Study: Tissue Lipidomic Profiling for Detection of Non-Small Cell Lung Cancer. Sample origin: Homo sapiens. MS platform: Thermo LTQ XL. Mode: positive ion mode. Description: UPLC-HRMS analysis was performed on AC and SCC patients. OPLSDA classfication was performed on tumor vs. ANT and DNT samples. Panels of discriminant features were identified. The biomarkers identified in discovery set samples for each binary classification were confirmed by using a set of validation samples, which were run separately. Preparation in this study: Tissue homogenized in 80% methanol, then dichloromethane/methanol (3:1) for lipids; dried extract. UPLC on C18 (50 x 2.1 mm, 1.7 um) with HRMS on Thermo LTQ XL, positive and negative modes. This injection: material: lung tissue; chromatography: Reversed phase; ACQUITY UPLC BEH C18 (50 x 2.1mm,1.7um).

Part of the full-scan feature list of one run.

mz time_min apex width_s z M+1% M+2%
815.319 13.55 8.2e5 12 - - -
184.069 13.55 6.2e5 18 - - -
800.653 13.57 5.8e6 9 - - -
896.636 13.57 3.3e6 11 1 50 -
721.593 13.57 3.0e6 27 - - -
850.667 13.57 2.6e6 26 1 62 -
797.624 13.57 2.1e6 26 - - -
604.538 13.57 8.2e5 17 - - -
512.197 13.59 1.6e6 13 - - -
858.636 13.59 1.0e6 9 - - -
898.720 13.59 9.8e5 18 - - -
200.418 13.60 2.0e6 12 - - -
815.563 13.60 7.7e5 18 - - -
786.656 13.62 2.7e6 7 - - -
590.587 13.62 2.6e6 11 1 35 -
631.565 13.62 2.0e6 7 1 44 -
690.244 13.62 1.7e6 9 - - -
204.087 13.62 1.3e6 16 - - -
200.669 13.62 1.1e6 8 - - -
674.607 13.62 9.8e5 14 - - -
608.597 13.64 3.9e6 12 1 52 -
640.623 13.64 2.7e6 12 1 62 -
138.055 13.64 1.1e6 12 - - -
369.428 13.64 7.0e5 14 - - -
904.714 13.68 6.9e6 21 1 61 22
598.576 13.68 6.6e5 8 - - -
480.308 13.68 6.5e5 8 - - -
830.684 13.70 2.9e6 5 - - -
366.139 13.70 1.8e6 7 - - -
846.709 13.70 1.5e6 27 - - -
664.623 13.70 1.4e6 14 - - -
318.300 13.70 8.9e5 7 - - -
279.159 13.70 6.9e5 16 - - -
616.602 13.71 6.3e6 15 1 42 -
760.638 13.71 5.6e6 25 - - -
786.684 13.71 5.1e6 7 - - -
823.666 13.71 4.6e6 16 - - -
738.623 13.71 4.1e6 21 - - -
809.654 13.71 3.6e6 8 - - -
796.620 13.71 3.3e6 24 - - -
579.534 13.71 3.2e6 9 1 57 -
703.546 13.71 3.1e6 34 - - -
339.345 13.71 2.9e6 31 - - -
918.694 13.71 1.8e6 5 - - -
798.634 13.71 1.3e6 34 - - -
1162.816 13.71 1.3e6 6 1 42 -
360.150 13.71 1.2e6 23 - - -
781.636 13.71 1.1e6 12 - - -
656.595 13.71 1.0e6 6 - - -
733.645 13.71 9.9e5 11 - - -
684.203 13.71 8.1e5 14 - - -
649.597 13.71 6.6e5 7 - - -
280.264 13.71 4.9e5 9 - - -
339.289 13.73 5.4e6 9 1 21 -
341.305 13.73 4.8e6 9 - - -
614.572 13.73 4.4e6 7 1 41 -
619.527 13.73 2.6e6 7 1 41 -
838.632 13.73 2.4e6 10 1 76 -
661.515 13.73 2.2e6 6 1 42 -
342.308 13.73 1.9e6 6 - - -
729.562 13.73 1.6e6 31 - - -
313.274 13.73 1.5e6 11 - - -
722.510 13.73 1.4e6 11 1 67 -
946.720 13.73 1.2e6 9 - - -
797.588 13.73 1.1e6 23 - - -
388.393 13.73 1.0e6 13 - - -
704.666 13.73 9.8e5 5 - - -
383.331 13.73 8.6e5 10 - - -
274.274 13.73 8.6e5 13 - - -
360.362 13.73 7.8e5 12 - - -
186.044 13.73 6.3e5 13 - - -
103.112 13.75 7.2e6 11 1 13 -
605.550 13.75 7.2e6 11 1 42 -
384.347 13.75 5.1e6 9 - - -
1118.792 13.75 4.3e6 8 1 83 27
650.644 13.75 4.3e6 6 1 54 -
990.745 13.75 1.7e6 5 - - -
660.628 13.75 1.5e6 12 - - -
719.629 13.75 1.3e6 12 - - -
624.628 13.75 1.3e6 9 - - -
623.561 13.75 1.0e6 5 - - -
406.329 13.75 9.4e5 6 - - -
625.632 13.75 9.2e5 6 - - -
712.606 13.75 8.0e5 7 - - -
337.273 13.75 7.8e5 7 - - -
101.096 13.75 5.6e5 10 - - -
829.682 13.77 7.6e6 11 - - -
680.479 13.77 7.3e6 11 1 51 -
666.603 13.77 5.9e6 8 1 45 34
764.639 13.77 5.2e6 22 1 51 -
785.655 13.77 4.6e6 15 - - -
684.650 13.77 4.0e6 6 - - -
881.716 13.77 3.5e6 9 - - -
122.081 13.77 3.2e6 12 - - -
580.602 13.77 2.9e6 7 - - -
780.668 13.77 2.8e6 7 1 68 -
780.632 13.77 2.7e6 13 - - -
668.654 13.77 1.9e6 7 - - -
369.351 13.77 1.9e6 8 - - -
126.310 13.77 1.8e6 7 - - -
